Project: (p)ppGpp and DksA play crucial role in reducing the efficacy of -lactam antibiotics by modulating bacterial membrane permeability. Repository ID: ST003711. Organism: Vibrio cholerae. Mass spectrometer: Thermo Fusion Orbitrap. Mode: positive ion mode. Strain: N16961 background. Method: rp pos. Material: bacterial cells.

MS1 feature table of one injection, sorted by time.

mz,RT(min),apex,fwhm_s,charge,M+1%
882.570,10.88,1.7e4,12,-,-
478.293,10.88,1.6e4,14,-,-
373.763,10.88,1.2e4,20,-,-
673.481,10.88,1.1e4,62,-,-
223.206,10.88,1.1e4,41,-,-
211.169,10.88,8.4e3,37,-,-
735.191,10.88,8.1e3,11,-,-
206.102,10.88,7.6e3,20,-,-
466.293,10.91,4.5e4,7,-,-
683.434,10.91,4.3e4,7,-,-
766.531,10.91,3.7e4,7,-,-
529.373,10.91,2.4e4,7,-,-
573.400,10.91,2.3e4,7,-,-
752.521,10.91,2.2e4,18,1,39
551.504,10.91,1.9e4,23,-,-
617.426,10.91,1.9e4,7,-,-
485.347,10.91,1.8e4,7,-,-
445.171,10.91,1.7e4,11,-,-
384.746,10.91,1.7e4,14,-,-
327.252,10.91,1.6e4,11,-,-
350.267,10.91,1.5e4,7,-,-
438.786,10.91,1.5e4,12,-,-
443.298,10.91,1.4e4,7,-,-
602.480,10.91,8.3e3,14,-,-
579.525,10.91,8.1e3,14,-,-
371.163,10.94,4.3e4,11,-,-
588.502,10.94,1.7e4,32,-,-
560.471,10.94,1.5e4,23,-,-
283.203,10.94,1.5e4,11,-,-
514.651,10.94,1.3e4,14,-,-
385.724,10.94,1.1e4,11,-,-
267.033,10.94,1.0e4,71,-,-
736.842,10.94,8.5e3,16,-,-
144.138,10.94,8.2e3,41,-,-
628.267,10.94,7.5e3,11,-,-
749.534,10.97,4.9e4,18,-,-
129.030,10.97,4.2e4,207,-,-
521.456,10.97,3.6e4,21,1,38
186.004,10.97,2.9e4,10,-,-
168.979,10.97,2.0e4,30,-,-
351.251,10.97,1.8e4,14,-,-
289.216,10.97,1.6e4,18,-,-
245.051,10.97,1.4e4,90,-,-
589.519,10.97,1.3e4,23,-,-
725.478,10.97,1.2e4,44,-,-
715.452,10.97,1.0e4,21,-,-
167.107,10.97,9.5e3,30,-,-
688.521,11.00,4.8e4,7,1,38
385.293,11.00,4.7e4,7,-,-
380.337,11.00,3.9e4,7,-,-
363.311,11.00,3.5e4,14,-,-
223.064,11.00,9.6e3,60,-,-
407.337,11.03,3.9e4,9,-,-
583.442,11.03,3.7e4,10,-,-
376.174,11.03,3.4e4,12,-,-
693.476,11.03,3.2e4,12,1,43
737.502,11.03,2.3e4,10,-,-
627.467,11.03,2.2e4,10,-,-
776.575,11.03,1.8e4,10,1,54
614.573,11.03,1.5e4,9,-,-
442.354,11.03,1.3e4,10,-,-
587.465,11.03,1.3e4,14,-,-
316.309,11.03,1.3e4,23,-,-
582.508,11.03,1.0e4,14,-,-
781.528,11.03,8.7e3,10,-,-
372.319,11.03,7.2e3,34,-,-
219.174,11.06,4.8e4,9,-,-
435.306,11.06,4.5e4,9,-,-
642.603,11.06,3.1e4,9,-,-
446.384,11.06,1.9e4,7,-,-
463.237,11.06,1.8e4,7,-,-
749.516,11.06,1.6e4,12,-,-
102.100,11.06,1.3e4,76,-,-
271.206,11.06,1.2e4,21,-,-
388.342,11.06,1.2e4,7,-,-
289.274,11.06,1.0e4,66,-,-
676.493,11.09,2.9e4,16,1,42
653.582,11.09,2.6e4,14,1,44
888.635,11.09,2.6e4,9,2,89
734.532,11.09,2.3e4,23,1,52
677.583,11.09,1.5e4,12,-,-
340.394,11.09,1.4e4,14,-,-
553.370,11.09,1.3e4,16,-,-
591.876,11.09,1.3e4,7,-,-
237.221,11.09,1.2e4,41,-,-
90.055,11.09,9.1e3,18,-,-
468.309,11.12,3.5e4,9,-,-
352.321,11.12,3.3e4,7,-,-
382.441,11.12,2.6e4,14,-,-
690.717,11.12,1.6e4,21,-,-
690.678,11.15,3.0e4,12,-,-
680.489,11.15,2.5e4,7,-,-
326.342,11.15,2.0e4,12,-,-
366.727,11.15,1.8e4,20,-,-
355.003,11.15,1.5e4,53,-,-
130.963,11.15,8.7e3,30,-,-
701.493,11.18,4.7e4,18,2,87
341.266,11.18,3.8e4,11,-,-
247.206,11.18,2.8e4,5,-,-
357.740,11.18,2.6e4,18,2,42
280.264,11.18,2.0e4,5,-,-
790.431,11.18,1.5e4,16,-,-
689.400,11.18,1.4e4,21,-,-
532.000,11.18,1.3e4,59,-,-
273.221,11.18,1.2e4,53,-,-
690.733,11.21,3.5e4,23,1,42
690.287,11.21,3.0e4,23,1,43
508.582,11.21,2.7e4,20,1,40
528.499,11.21,2.5e4,11,-,-
414.358,11.21,2.3e4,9,-,-
172.751,11.21,1.8e4,16,-,-
522.356,11.21,1.6e4,9,-,-
172.753,11.21,1.0e4,12,-,-
774.456,11.21,9.9e3,16,-,-
403.738,11.21,9.9e3,14,-,-
372.219,11.21,9.3e3,16,-,-
851.576,11.21,6.2e3,9,-,-
315.232,11.21,5.7e3,11,-,-
449.266,11.24,4.5e4,9,-,-
678.472,11.24,2.5e4,16,1,39
689.448,11.24,1.0e4,18,-,-
589.505,11.24,6.1e3,9,-,-
393.240,11.26,4.7e4,7,-,-
354.668,11.26,2.2e4,36,-,-
690.275,11.26,2.0e4,18,1,65
283.203,11.26,1.7e4,7,-,-
690.317,11.26,1.3e4,11,-,-
763.594,11.26,1.1e4,18,1,61
472.835,11.26,9.2e3,18,-,-
734.471,11.26,8.0e3,20,-,-
685.711,11.29,4.3e4,18,-,-
695.354,11.29,4.3e4,18,-,-
696.367,11.29,1.8e4,18,-,-
686.704,11.29,1.8e4,16,-,-
690.297,11.29,9.3e3,9,-,-
744.426,11.29,8.5e3,11,-,-
154.965,11.29,5.4e3,12,-,-
387.347,11.32,3.1e4,9,-,-
496.385,11.32,3.1e4,9,-,-
501.340,11.32,3.0e4,7,-,-
540.411,11.32,3.0e4,7,-,-
663.466,11.32,2.5e4,9,-,-
531.499,11.32,2.4e4,39,-,-
357.746,11.32,2.0e4,27,-,-
545.366,11.32,1.9e4,7,-,-
746.563,11.32,1.9e4,11,1,47
363.196,11.32,1.3e4,14,-,-
386.400,11.32,1.1e4,7,-,-
151.097,11.32,1.1e4,7,-,-
120.980,11.32,1.1e4,28,-,-
377.326,11.35,5.2e4,9,-,-
553.431,11.35,5.0e4,12,1,34
597.458,11.35,3.5e4,12,-,-
291.196,11.35,3.4e4,11,-,-
413.287,11.35,3.4e4,9,-,-
452.358,11.35,3.3e4,7,-,-
457.314,11.35,2.9e4,7,-,-
408.332,11.35,2.8e4,11,-,-
355.282,11.35,2.5e4,16,-,-
179.070,11.35,1.9e4,9,-,-
641.482,11.35,1.9e4,9,-,-
350.327,11.35,1.5e4,9,-,-
706.500,11.35,1.3e4,11,-,-
689.495,11.35,8.6e3,34,-,-
695.463,11.35,7.2e3,7,-,-
702.535,11.38,3.2e4,12,1,42
350.715,11.38,2.2e4,14,2,38
707.490,11.38,1.9e4,9,-,-
684.459,11.38,1.7e4,14,-,-
299.201,11.38,1.4e4,9,-,-
333.300,11.38,1.1e4,34,-,-
790.587,11.38,8.6e3,9,-,-
519.139,11.38,7.7e3,28,-,-
732.556,11.38,7.1e3,12,-,-
722.488,11.41,5.0e4,18,2,108
732.517,11.41,3.5e4,16,1,50
378.335,11.41,2.7e4,9,-,-
356.316,11.41,2.5e4,9,-,-
724.975,11.41,1.4e4,27,-,-
285.221,11.41,1.2e4,25,-,-
730.475,11.41,1.1e4,25,2,120
703.511,11.41,9.4e3,32,-,-
386.733,11.41,6.3e3,14,-,-
284.267,11.41,6.0e3,16,-,-
475.282,11.44,3.5e4,9,-,-
498.488,11.44,3.2e4,9,1,34
339.290,11.44,1.9e4,7,-,-
715.001,11.44,1.5e4,20,-,-
480.550,11.44,1.1e4,16,-,-
434.324,11.44,9.7e3,7,-,-
628.268,11.44,8.2e3,18,-,-
547.472,11.44,6.9e3,16,-,-
205.195,11.44,6.4e3,27,-,-
419.256,11.47,1.6e4,7,-,-
130.159,11.47,7.7e3,28,-,-
311.258,11.47,6.2e3,11,-,-
427.252,11.50,3.7e4,9,-,-
368.425,11.50,2.2e4,18,1,33
467.244,11.50,1.8e4,9,-,-
537.879,11.50,1.4e4,9,-,-
